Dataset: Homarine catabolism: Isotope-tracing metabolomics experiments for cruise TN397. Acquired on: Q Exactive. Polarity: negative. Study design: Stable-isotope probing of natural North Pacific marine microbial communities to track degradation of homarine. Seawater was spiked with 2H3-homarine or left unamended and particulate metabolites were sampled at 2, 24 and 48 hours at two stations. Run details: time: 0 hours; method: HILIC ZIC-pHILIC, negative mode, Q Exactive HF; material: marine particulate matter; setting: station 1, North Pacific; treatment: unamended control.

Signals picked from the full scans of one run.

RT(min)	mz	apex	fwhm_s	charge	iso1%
21.03	207.0885	5.1e4	29	-	-
21.05	111.0190	3.2e5	138	-	-
21.05	143.1069	1.9e5	455	-	-
21.05	141.0297	8.2e4	64	-	-
21.05	170.0564	5.1e4	7	-	-
21.05	163.0506	4.8e4	16	-	-
21.06	98.0237	4.6e5	193	-	-
21.06	229.0844	5.4e4	28	-	-
21.06	164.0570	4.3e4	10	-	-
21.08	116.0244	3.0e5	140	-	-
21.08	108.0386	1.2e5	20	-	-
21.08	171.1384	7.9e4	14	-	-
21.08	230.1048	6.8e4	22	-	-
21.08	182.0565	6.3e4	36	-	-
21.08	170.0466	4.6e4	27	-	-
21.08	128.0092	4.4e4	7	-	-
21.09	133.0398	2.1e5	86	-	-
21.09	96.0080	2.1e5	54	-	-
21.09	134.9810	1.2e5	65	-	-
21.09	92.0131	5.9e4	66	-	-
21.09	124.0394	4.7e4	33	-	-
21.14	158.0464	1.3e5	23	-	-
21.14	88.0393	6.0e4	19	-	-
21.14	143.0706	5.5e4	8	-	-
21.14	114.0550	4.9e4	81	-	-
21.15	119.0241	2.7e5	107	-	-
21.15	135.0555	1.7e5	141	-	-
21.15	183.0671	8.4e4	38	-	-
21.15	122.0237	8.2e4	9	-	-
21.15	199.0621	7.6e4	21	-	-
21.17	90.0087	5.2e5	25	-	-
21.17	96.9763	7.1e4	23	-	-
21.17	211.0735	5.8e4	7	-	-
21.17	96.0273	4.5e4	13	-	-
21.22	283.2647	4.7e4	25	-	-
21.23	136.9392	1.1e5	7	-	-
21.25	107.0240	5.4e5	12	-	-
21.25	165.0775	1.1e5	111	-	-
21.25	107.0369	9.5e4	29	-	-
21.25	93.0276	7.5e4	89	-	-
